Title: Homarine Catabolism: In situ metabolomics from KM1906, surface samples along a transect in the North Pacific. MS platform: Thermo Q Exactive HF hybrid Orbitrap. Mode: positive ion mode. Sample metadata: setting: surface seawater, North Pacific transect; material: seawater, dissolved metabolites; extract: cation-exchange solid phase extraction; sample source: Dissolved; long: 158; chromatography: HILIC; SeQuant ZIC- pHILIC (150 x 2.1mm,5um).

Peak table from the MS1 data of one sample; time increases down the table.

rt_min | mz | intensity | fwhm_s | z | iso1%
7.92 | 140.107 | 2.6e4 | 48 | - | -
7.92 | 137.130 | 2.1e4 | 22 | - | -
7.94 | 316.189 | 3.2e4 | 36 | - | -
7.94 | 198.149 | 1.8e4 | 59 | - | -
7.94 | 209.013 | 1.8e4 | 26 | - | -
7.95 | 162.111 | 2.2e4 | 8 | - | -
7.95 | 396.395 | 1.9e4 | 17 | - | -
7.95 | 147.066 | 1.6e4 | 14 | - | -
7.99 | 88.113 | 6.7e4 | 650 | - | -
7.99 | 324.217 | 1.9e4 | 6 | - | -
7.99 | 263.042 | 1.8e4 | 9 | - | -
8.00 | 200.128 | 1.7e4 | 14 | - | -
8.00 | 123.067 | 1.6e4 | 12 | - | -
8.02 | 160.097 | 2.4e4 | 39 | - | -
8.03 | 230.098 | 2.6e4 | 16 | - | -
8.05 | 142.080 | 3.2e4 | 9 | - | -
8.05 | 252.080 | 2.1e4 | 18 | - | -
8.05 | 145.097 | 2.1e4 | 63 | - | -
8.05 | 115.087 | 2.0e4 | 24 | - | -
8.05 | 143.107 | 1.7e4 | 27 | - | -
8.06 | 382.130 | 2.9e4 | 15 | - | -
8.06 | 152.128 | 2.1e4 | 12 | - | -
8.06 | 161.092 | 1.7e4 | 29 | - | -
8.06 | 493.327 | 1.7e4 | 10 | - | -
8.06 | 390.964 | 1.5e4 | 10 | - | -
8.06 | 164.981 | 1.5e4 | 18 | - | -
8.08 | 188.027 | 2.3e4 | 33 | - | -
8.08 | 234.134 | 2.1e4 | 15 | - | -
8.08 | 110.060 | 2.0e4 | 72 | - | -
8.08 | 430.024 | 2.0e4 | 43 | - | -
8.08 | 366.373 | 1.9e4 | 38 | - | -
8.08 | 438.829 | 1.9e4 | 35 | - | -
8.08 | 154.059 | 1.8e4 | 14 | - | -
8.08 | 129.066 | 1.7e4 | 7 | - | -
8.08 | 262.144 | 1.7e4 | 12 | - | -
8.08 | 136.112 | 1.6e4 | 35 | - | -
8.08 | 160.181 | 1.5e4 | 23 | - | -
8.08 | 174.124 | 1.5e4 | 18 | - | -
8.09 | 334.311 | 1.5e4 | 33 | - | -
8.11 | 210.930 | 2.0e4 | 47 | - | -
8.13 | 86.035 | 2.1e4 | 20 | - | -
8.14 | 216.096 | 3.4e4 | 21 | - | -
8.14 | 98.090 | 2.2e4 | 6 | - | -
8.16 | 230.065 | 1.6e4 | 14 | - | -
8.17 | 142.080 | 3.4e4 | 5 | - | -
8.17 | 213.160 | 2.1e4 | 70 | - | -
8.17 | 475.893 | 2.0e4 | 31 | - | -
8.17 | 125.082 | 1.9e4 | 33 | - | -
8.17 | 228.123 | 1.8e4 | 10 | - | -
8.17 | 126.092 | 1.6e4 | 58 | - | -
8.17 | 425.267 | 1.6e4 | 34 | - | -
8.19 | 124.100 | 7.1e4 | 7 | - | -
8.19 | 396.395 | 1.9e4 | 19 | - | -
8.19 | 402.885 | 1.8e4 | 39 | - | -
8.19 | 251.985 | 1.8e4 | 27 | - | -
8.19 | 101.080 | 1.6e4 | 5 | - | -
8.19 | 438.379 | 1.6e4 | 36 | - | -
8.21 | 340.348 | 2.4e4 | 43 | - | -
8.21 | 159.077 | 2.2e4 | 22 | - | -
8.21 | 212.165 | 1.8e4 | 15 | - | -
8.21 | 102.067 | 1.8e4 | 21 | - | -
8.21 | 145.170 | 1.6e4 | 9 | - | -
8.22 | 137.984 | 1.8e4 | 25 | - | -
8.22 | 71.050 | 1.6e4 | 21 | - | -
8.24 | 275.104 | 1.9e4 | 32 | - | -
8.24 | 96.033 | 1.6e4 | 7 | - | -
8.24 | 239.065 | 1.5e4 | 9 | - | -
8.25 | 168.066 | 2.4e4 | 27 | - | -
8.25 | 148.039 | 2.3e4 | 67 | - | -
8.25 | 202.180 | 2.2e4 | 28 | - | -
8.25 | 165.139 | 1.8e4 | 54 | - | -
8.25 | 208.170 | 1.6e4 | 9 | - | -
8.25 | 170.118 | 1.6e4 | 30 | - | -
8.27 | 185.092 | 3.8e4 | 17 | - | -
8.27 | 113.060 | 1.6e4 | 10 | - | -
8.27 | 185.154 | 1.5e4 | 7 | - | -
8.28 | 147.973 | 2.1e4 | 15 | - | -
8.28 | 313.176 | 1.7e4 | 16 | - | -
8.28 | 116.053 | 1.7e4 | 22 | - | -
8.28 | 127.075 | 1.5e4 | 14 | - | -
8.30 | 222.113 | 5.4e4 | 23 | - | -
8.30 | 337.983 | 5.0e4 | 22 | - | -
8.30 | 97.017 | 4.5e4 | 55 | - | -
8.30 | 708.512 | 1.8e4 | 23 | - | -
8.30 | 153.077 | 1.7e4 | 35 | - | -
8.31 | 211.097 | 1.6e4 | 11 | - | -
8.33 | 165.924 | 3.0e4 | 18 | - | -
8.33 | 175.108 | 2.1e4 | 31 | - | -
8.33 | 456.883 | 1.9e4 | 8 | - | -
8.35 | 113.033 | 2.9e4 | 19 | - | -
8.35 | 288.290 | 2.3e4 | 65 | - | -
8.35 | 191.128 | 2.0e4 | 101 | - | -
8.35 | 196.081 | 1.9e4 | 54 | - | -
8.35 | 168.123 | 1.7e4 | 8 | - | -
8.35 | 251.103 | 1.6e4 | 12 | - | -
8.36 | 314.147 | 2.2e4 | 9 | - | -
8.36 | 141.091 | 2.0e4 | 51 | - | -
8.36 | 199.127 | 2.0e4 | 23 | - | -
8.36 | 68.050 | 2.0e4 | 19 | - | -
8.36 | 439.891 | 1.8e4 | 7 | - | -
8.36 | 207.049 | 1.5e4 | 10 | - | -
8.38 | 167.922 | 3.3e4 | 19 | - | -
8.38 | 153.091 | 2.3e4 | 88 | - | -
8.38 | 143.107 | 1.9e4 | 49 | - | -
8.38 | 164.971 | 1.7e4 | 26 | - | -
8.38 | 266.181 | 1.7e4 | 20 | - | -
8.38 | 420.847 | 1.7e4 | 9 | - | -
8.38 | 188.948 | 1.7e4 | 26 | - | -
8.38 | 227.201 | 1.5e4 | 38 | - | -
8.39 | 152.057 | 6.1e4 | 22 | - | -
8.39 | 185.068 | 4.0e4 | 34 | - | -
8.39 | 156.038 | 2.4e4 | 22 | - | -
8.39 | 202.144 | 2.0e4 | 30 | - | -
8.39 | 213.094 | 1.7e4 | 31 | - | -
8.39 | 130.123 | 1.6e4 | 21 | - | -
8.41 | 335.986 | 3.9e4 | 18 | - | -
8.41 | 176.039 | 1.9e4 | 12 | - | -
8.41 | 357.099 | 1.9e4 | 47 | - | -
8.41 | 343.154 | 1.8e4 | 103 | - | -
8.41 | 318.939 | 1.8e4 | 39 | - | -
8.43 | 276.128 | 2.3e4 | 13 | - | -
8.43 | 268.154 | 1.8e4 | 28 | - | -
8.43 | 222.950 | 1.7e4 | 28 | - | -
8.43 | 322.843 | 1.6e4 | 7 | - | -
8.43 | 123.067 | 1.5e4 | 7 | - | -
8.43 | 153.127 | 1.5e4 | 18 | - | -
8.44 | 212.074 | 5.0e4 | 11 | - | -
8.44 | 138.028 | 4.8e4 | 21 | - | -
8.44 | 193.010 | 4.6e4 | 21 | - | -
8.44 | 206.140 | 4.0e4 | 168 | - | -
8.44 | 149.971 | 2.2e4 | 21 | - | -
8.44 | 196.072 | 1.8e4 | 15 | - | -
8.44 | 131.163 | 1.8e4 | 16 | - | -
8.44 | 183.102 | 1.7e4 | 24 | - | -
8.46 | 107.050 | 6.3e4 | 27 | - | -
8.47 | 258.117 | 4.1e4 | 19 | - | -
8.47 | 199.018 | 2.6e4 | 22 | - | -
8.47 | 174.113 | 2.6e4 | 80 | - | -
8.47 | 178.108 | 2.2e4 | 10 | - | -
8.47 | 331.083 | 1.8e4 | 6 | - | -
8.47 | 98.061 | 1.8e4 | 48 | - | -
8.47 | 216.107 | 1.7e4 | 21 | - | -
8.49 | 154.057 | 7.8e4 | 18 | - | -
8.49 | 156.052 | 4.9e4 | 20 | - | -
8.49 | 142.869 | 2.0e4 | 19 | - | -
8.49 | 185.076 | 2.0e4 | 22 | - | -
8.49 | 228.143 | 1.7e4 | 16 | - | -
8.49 | 150.091 | 1.6e4 | 7 | - | -
8.49 | 105.068 | 1.6e4 | 46 | - | -
8.50 | 235.081 | 6.7e4 | 66 | - | -
8.50 | 218.063 | 5.2e4 | 22 | - | -
8.50 | 178.123 | 2.9e4 | 81 | - | -
8.50 | 144.063 | 2.6e4 | 20 | - | -
8.50 | 114.055 | 2.3e4 | 25 | - | -
8.50 | 132.066 | 2.2e4 | 26 | - | -
8.50 | 242.223 | 1.6e4 | 10 | - | -
8.50 | 320.845 | 1.5e4 | 13 | - | -
8.52 | 174.994 | 2.2e4 | 34 | - | -
8.52 | 133.105 | 1.5e4 | 15 | - | -
8.52 | 285.145 | 1.5e4 | 12 | - | -
8.53 | 148.097 | 5.3e4 | 38 | - | -
8.53 | 102.067 | 2.0e4 | 9 | - | -
8.53 | 95.019 | 2.0e4 | 17 | - | -
8.53 | 261.144 | 1.8e4 | 40 | - | -
8.53 | 225.087 | 1.7e4 | 26 | - | -
8.53 | 112.040 | 1.7e4 | 12 | - | -
8.55 | 178.039 | 3.3e4 | 22 | - | -
8.55 | 146.118 | 2.0e4 | 25 | - | -
8.55 | 228.123 | 1.7e4 | 24 | - | -
8.55 | 127.075 | 1.6e4 | 21 | - | -
8.55 | 126.074 | 1.6e4 | 25 | - | -
8.55 | 89.060 | 1.6e4 | 7 | - | -
8.55 | 272.150 | 1.5e4 | 21 | - | -
8.55 | 109.065 | 1.5e4 | 17 | - | -
8.56 | 556.843 | 2.5e4 | 84 | - | -
8.58 | 180.102 | 3.5e4 | 23 | - | -
8.58 | 182.048 | 2.5e4 | 116 | - | -
8.58 | 202.180 | 2.3e4 | 54 | - | -
8.60 | 123.028 | 4.0e4 | 17 | - | -
8.60 | 166.086 | 2.4e4 | 28 | - | -
8.60 | 96.958 | 2.1e4 | 15 | - | -
8.60 | 456.883 | 1.5e4 | 7 | - | -
8.61 | 322.910 | 3.5e4 | 38 | - | -
8.61 | 141.955 | 2.2e4 | 35 | - | -
8.61 | 129.077 | 1.6e4 | 11 | - | -
8.61 | 171.077 | 1.5e4 | 9 | - | -
8.63 | 122.035 | 3.4e4 | 20 | - | -
8.63 | 129.102 | 2.1e4 | 23 | - | -
8.64 | 140.034 | 7.0e4 | 20 | - | -
8.64 | 164.092 | 2.7e4 | 27 | - | -
8.64 | 117.139 | 2.4e4 | 100 | - | -
8.64 | 313.176 | 1.6e4 | 19 | - | -
8.66 | 127.140 | 5.7e4 | 20 | - | -
8.66 | 165.058 | 3.4e4 | 19 | - | -
8.66 | 236.982 | 2.0e4 | 16 | - | -
8.66 | 227.443 | 2.0e4 | 40 | - | -
8.66 | 154.086 | 2.0e4 | 56 | - | -
8.66 | 170.118 | 1.9e4 | 11 | - | -
8.66 | 157.170 | 1.9e4 | 26 | - | -
8.66 | 217.118 | 1.9e4 | 24 | - | -
8.66 | 376.117 | 1.8e4 | 10 | - | -
8.66 | 211.097 | 1.7e4 | 10 | - | -
8.66 | 194.997 | 1.5e4 | 7 | - | -
8.67 | 79.125 | 2.7e4 | 18 | - | -
8.67 | 234.984 | 2.2e4 | 19 | - | -
8.67 | 129.066 | 2.1e4 | 31 | - | -
8.67 | 170.154 | 1.5e4 | 25 | - | -
8.69 | 106.075 | 2.2e4 | 56 | - | -
8.69 | 125.096 | 1.9e4 | 83 | - | -
8.69 | 204.114 | 1.6e4 | 16 | - | -
8.70 | 160.097 | 7.4e4 | 21 | - | -
8.70 | 230.048 | 2.9e4 | 22 | - | -
8.70 | 120.066 | 2.3e4 | 21 | - | -
8.70 | 140.082 | 1.9e4 | 41 | - | -
8.70 | 198.149 | 1.7e4 | 37 | - | -
8.70 | 479.865 | 1.7e4 | 57 | - | -
8.70 | 173.092 | 1.7e4 | 15 | - | -
8.70 | 210.093 | 1.5e4 | 8 | - | -
8.72 | 141.051 | 1.6e4 | 7 | - | -
8.74 | 147.080 | 2.0e4 | 45 | - | -
8.74 | 153.077 | 1.9e4 | 10 | - | -
8.74 | 139.112 | 1.6e4 | 18 | - | -
8.75 | 73.077 | 7.4e4 | 140 | - | -
8.75 | 353.936 | 6.8e4 | 4 | - | -
8.75 | 124.100 | 6.6e4 | 33 | - | -
8.75 | 142.080 | 6.2e4 | 7 | - | -
8.75 | 355.368 | 4.5e4 | 31 | - | -
8.75 | 84.058 | 2.7e4 | 46 | - | -
8.75 | 102.067 | 2.5e4 | 22 | - | -
8.75 | 114.067 | 2.1e4 | 26 | - | -
8.75 | 289.249 | 2.0e4 | 37 | - | -
8.75 | 244.264 | 1.5e4 | 28 | - | -
8.77 | 170.100 | 5.9e4 | 19 | - | -
8.77 | 143.082 | 4.9e4 | 21 | - | -
8.77 | 81.135 | 2.0e4 | 18 | - | -
8.78 | 130.086 | 4.5e4 | 87 | - | -
8.78 | 230.085 | 1.7e4 | 62 | - | -
8.78 | 137.082 | 1.5e4 | 7 | - | -
8.80 | 212.074 | 5.3e4 | 26 | - | -
8.80 | 159.065 | 1.6e4 | 15 | - | -
8.81 | 416.847 | 4.0e4 | 38 | - | -
8.81 | 229.082 | 3.7e4 | 19 | - | -
8.81 | 155.118 | 1.7e4 | 51 | - | -
8.83 | 240.918 | 3.5e4 | 34 | - | -
8.83 | 188.032 | 1.8e4 | 28 | - | -
8.84 | 144.928 | 5.0e4 | 88 | - | -
8.84 | 202.108 | 1.6e4 | 41 | - | -
8.84 | 369.135 | 1.6e4 | 15 | - | -
8.86 | 250.051 | 5.7e4 | 141 | - | -
8.86 | 185.154 | 1.6e4 | 7 | - | -
8.88 | 78.956 | 2.6e4 | 42 | - | -
8.88 | 113.060 | 1.8e4 | 20 | - | -
8.88 | 196.080 | 1.7e4 | 22 | - | -
8.88 | 142.086 | 1.5e4 | 17 | - | -
8.89 | 127.050 | 6.2e4 | 17 | - | -
8.89 | 154.050 | 6.2e4 | 19 | - | -
8.89 | 234.918 | 3.0e4 | 42 | - | -
8.89 | 123.117 | 2.0e4 | 6 | - | -
8.89 | 89.060 | 1.7e4 | 69 | - | -
8.89 | 230.175 | 1.6e4 | 21 | - | -
8.91 | 137.984 | 3.7e4 | 23 | - | -
8.91 | 152.128 | 1.9e4 | 7 | - | -
8.91 | 161.092 | 1.8e4 | 28 | - | -
8.91 | 126.092 | 1.5e4 | 15 | - | -
8.92 | 199.127 | 1.9e4 | 16 | - | -
8.92 | 151.097 | 1.7e4 | 21 | - | -
8.92 | 154.059 | 1.6e4 | 25 | - | -
8.92 | 136.112 | 1.5e4 | 26 | - | -
8.94 | 212.033 | 4.4e4 | 44 | - | -
8.94 | 140.021 | 1.9e4 | 16 | - | -
8.94 | 218.212 | 1.6e4 | 21 | - | -
8.94 | 275.104 | 1.5e4 | 17 | - | -
8.95 | 194.103 | 3.3e4 | 22 | - | -
8.95 | 202.922 | 2.1e4 | 28 | - | -
8.95 | 188.027 | 2.1e4 | 35 | - | -
8.95 | 436.343 | 2.0e4 | 36 | - | -
8.95 | 136.062 | 1.9e4 | 17 | - | -
8.95 | 430.025 | 1.9e4 | 29 | - | -
8.95 | 422.870 | 1.6e4 | 15 | - | -
8.95 | 353.906 | 1.6e4 | 15 | - | -
8.97 | 356.280 | 2.0e4 | 38 | - | -
8.97 | 162.929 | 1.9e4 | 34 | - | -
8.97 | 425.267 | 1.7e4 | 27 | - | -
8.97 | 68.050 | 1.5e4 | 8 | - | -
8.97 | 166.980 | 1.5e4 | 7 | - | -
8.99 | 300.885 | 4.8e4 | 39 | - | -
8.99 | 399.891 | 4.0e4 | 49 | - | -
8.99 | 168.946 | 3.6e4 | 38 | - | -
8.99 | 378.863 | 3.2e4 | 37 | - | -
8.99 | 135.017 | 2.2e4 | 8 | - | -
8.99 | 438.829 | 1.8e4 | 25 | - | -
8.99 | 96.033 | 1.6e4 | 40 | - | -
9.00 | 235.042 | 5.0e4 | 17 | - | -
9.00 | 162.984 | 3.3e4 | 87 | - | -
9.00 | 338.870 | 3.3e4 | 22 | - | -
9.00 | 294.973 | 2.5e4 | 37 | - | -
9.00 | 110.060 | 2.0e4 | 57 | - | -
9.00 | 275.928 | 1.6e4 | 21 | - | -
9.00 | 222.950 | 1.6e4 | 13 | - | -
9.00 | 164.981 | 1.5e4 | 46 | - | -
9.02 | 122.072 | 1.7e4 | 4 | - | -
9.02 | 294.877 | 1.7e4 | 9 | - | -
9.03 | 126.053 | 2.8e4 | 33 | - | -
9.03 | 166.975 | 2.4e4 | 36 | - | -
9.03 | 115.051 | 2.0e4 | 34 | - | -
9.03 | 106.075 | 2.0e4 | 117 | - | -
9.03 | 101.080 | 1.7e4 | 6 | - | -
9.03 | 291.069 | 1.6e4 | 27 | - | -
9.03 | 278.203 | 1.5e4 | 6 | - | -
9.05 | 183.965 | 6.7e4 | 20 | - | -
9.05 | 195.000 | 3.6e4 | 16 | - | -
9.05 | 279.903 | 2.5e4 | 44 | - | -
9.05 | 157.122 | 2.0e4 | 11 | - | -
9.06 | 100.040 | 5.4e4 | 19 | - | -
9.06 | 118.050 | 3.1e4 | 8 | - | -
9.06 | 96.958 | 2.1e4 | 22 | - | -
9.06 | 90.056 | 2.1e4 | 49 | - | -
9.06 | 313.176 | 1.8e4 | 34 | - | -
9.06 | 358.878 | 1.8e4 | 4 | - | -
9.06 | 192.123 | 1.6e4 | 13 | - | -
9.06 | 477.869 | 1.5e4 | 24 | - | -
9.08 | 164.971 | 1.5e4 | 31 | - | -
9.09 | 117.074 | 4.1e4 | 17 | - | -
9.09 | 397.916 | 2.3e4 | 84 | - | -
9.09 | 280.900 | 2.1e4 | 38 | - | -
9.09 | 129.066 | 1.7e4 | 7 | - | -
9.09 | 107.050 | 1.7e4 | 15 | - | -
9.09 | 188.948 | 1.6e4 | 10 | - | -
9.11 | 167.079 | 3.3e4 | 18 | - | -
9.11 | 256.118 | 2.0e4 | 17 | - | -
9.11 | 284.295 | 1.5e4 | 10 | - | -
9.13 | 402.884 | 2.4e4 | 58 | - | -
9.13 | 184.061 | 2.4e4 | 24 | - | -
9.13 | 168.066 | 1.9e4 | 32 | - | -
9.13 | 244.264 | 1.6e4 | 15 | - | -
9.14 | 227.444 | 1.7e4 | 11 | - | -
9.14 | 414.839 | 1.7e4 | 7 | - | -
9.14 | 95.019 | 1.5e4 | 43 | - | -
9.16 | 78.113 | 2.4e4 | 16 | - | -
9.16 | 314.147 | 2.2e4 | 81 | - | -
9.16 | 122.072 | 1.7e4 | 15 | - | -
9.16 | 186.113 | 1.7e4 | 19 | - | -
9.17 | 418.153 | 4.4e4 | 11 | - | -
9.17 | 164.141 | 2.4e4 | 11 | - | -
9.19 | 124.112 | 2.7e4 | 20 | - | -
9.19 | 106.053 | 2.1e4 | 25 | - | -
9.20 | 120.096 | 4.4e4 | 13 | - | -
9.20 | 201.092 | 4.1e4 | 11 | - | -
9.20 | 120.102 | 3.8e4 | 14 | - | -
9.20 | 145.097 | 2.6e4 | 23 | - | -
9.20 | 75.097 | 2.5e4 | 17 | - | -
9.20 | 262.144 | 1.7e4 | 16 | - | -
9.20 | 144.081 | 1.7e4 | 10 | - | -
9.20 | 105.070 | 1.6e4 | 42 | - | -
9.22 | 212.074 | 5.8e4 | 9 | - | -
9.22 | 458.847 | 2.5e4 | 33 | - | -
9.22 | 130.123 | 2.1e4 | 75 | - | -
9.22 | 372.089 | 2.0e4 | 11 | - | -
9.22 | 285.200 | 1.8e4 | 46 | - | -
9.22 | 136.112 | 1.7e4 | 8 | - | -
9.22 | 129.091 | 1.6e4 | 7 | - | -
9.23 | 213.160 | 1.8e4 | 7 | - | -
9.25 | 314.779 | 1.5e4 | 17 | - | -
9.27 | 140.904 | 5.5e4 | 21 | - | -
9.27 | 205.993 | 2.2e4 | 25 | - | -
9.27 | 200.859 | 2.2e4 | 23 | - | -
9.27 | 516.805 | 1.8e4 | 18 | - | -
9.27 | 213.094 | 1.8e4 | 11 | - | -
9.27 | 227.441 | 1.8e4 | 23 | - | -
9.27 | 98.919 | 1.7e4 | 18 | - | -
9.27 | 476.857 | 1.7e4 | 12 | - | -
9.27 | 212.165 | 1.6e4 | 8 | - | -
9.27 | 202.108 | 1.6e4 | 31 | - | -
9.27 | 180.102 | 1.6e4 | 20 | - | -
9.28 | 289.176 | 2.0e4 | 53 | - | -
9.28 | 148.039 | 1.7e4 | 58 | - | -
9.28 | 111.117 | 1.6e4 | 37 | - | -
9.28 | 104.024 | 1.5e4 | 10 | - | -
9.28 | 101.080 | 1.5e4 | 20 | - | -
9.30 | 148.035 | 4.3e4 | 69 | - | -
9.30 | 96.922 | 4.2e4 | 24 | - | -
9.30 | 214.943 | 2.4e4 | 14 | - | -
9.30 | 231.875 | 2.0e4 | 21 | - | -
9.30 | 221.938 | 1.7e4 | 11 | - | -
9.31 | 230.065 | 1.7e4 | 31 | - | -
9.31 | 217.118 | 1.7e4 | 33 | - | -
9.31 | 182.081 | 1.7e4 | 16 | - | -
9.31 | 263.952 | 1.5e4 | 14 | - | -
9.33 | 98.091 | 1.5e4 | 15 | - | -
9.34 | 121.975 | 3.1e4 | 31 | - | -
9.34 | 112.040 | 2.3e4 | 21 | - | -
9.34 | 125.082 | 1.9e4 | 84 | - | -
9.34 | 233.872 | 1.7e4 | 16 | - | -
9.34 | 416.216 | 1.6e4 | 14 | - | -
9.36 | 198.011 | 4.7e4 | 23 | - | -
9.36 | 198.862 | 4.4e4 | 24 | - | -
9.36 | 198.149 | 2.3e4 | 27 | - | -
9.36 | 288.290 | 1.7e4 | 92 | - | -
9.36 | 216.940 | 1.6e4 | 16 | - | -
9.36 | 106.066 | 1.6e4 | 10 | - | -
